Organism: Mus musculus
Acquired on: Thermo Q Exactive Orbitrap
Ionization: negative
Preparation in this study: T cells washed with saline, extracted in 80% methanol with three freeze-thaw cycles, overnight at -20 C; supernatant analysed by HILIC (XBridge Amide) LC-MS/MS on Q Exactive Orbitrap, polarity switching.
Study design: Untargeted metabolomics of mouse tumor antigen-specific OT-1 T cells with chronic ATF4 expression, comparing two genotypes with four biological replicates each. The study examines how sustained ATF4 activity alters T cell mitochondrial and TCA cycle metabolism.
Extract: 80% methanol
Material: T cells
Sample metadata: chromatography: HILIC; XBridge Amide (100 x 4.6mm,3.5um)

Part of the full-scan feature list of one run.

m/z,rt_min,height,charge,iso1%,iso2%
132.0667,7.60,2.4e4,-,-,-
228.1432,7.60,1.7e4,-,-,-
144.0302,7.62,3.2e5,-,-,-
126.0197,7.62,2.0e5,-,-,-
228.0643,7.62,1.4e5,-,-,-
201.1131,7.62,1.4e5,-,-,-
129.0193,7.62,1.2e5,-,-,-
68.0142,7.62,1.2e5,-,-,-
217.0828,7.62,8.6e4,-,-,-
212.0902,7.62,7.1e4,-,-,-
156.9975,7.62,5.8e4,-,-,-
181.0143,7.62,3.4e4,-,-,-
124.0035,7.62,3.1e4,-,-,-
172.9579,7.62,2.7e4,-,-,-
227.0046,7.62,2.6e4,-,-,-
118.0299,7.62,2.5e4,-,-,-
175.0011,7.62,2.5e4,-,-,-
169.0869,7.62,1.6e4,-,-,-
130.0827,7.65,2.3e5,-,-,-
116.0678,7.65,7.0e4,-,-,-
82.0300,7.65,4.1e4,-,-,-
188.0459,7.65,2.2e4,-,-,-
136.8916,7.68,2.1e5,-,-,-
127.9955,7.68,1.1e5,-,-,-
135.8947,7.68,7.3e4,-,-,-
163.0611,7.68,2.2e4,-,-,-
174.0773,7.68,1.7e4,-,-,-
226.0122,7.71,3.9e5,-,-,-
210.0383,7.71,2.5e5,-,-,-
275.0882,7.71,1.9e5,-,-,-
201.9678,7.71,1.8e5,-,-,-
185.9939,7.71,1.0e5,-,-,-
128.0187,7.71,1.0e5,-,-,-
128.0513,7.71,8.8e4,-,-,-
203.9651,7.71,6.2e4,-,-,-
121.0391,7.71,4.3e4,-,-,-
89.0435,7.71,3.1e4,-,-,-
195.1139,7.71,2.7e4,-,-,-
274.1193,7.71,2.3e4,-,-,-
164.0121,7.74,3.1e5,-,-,-
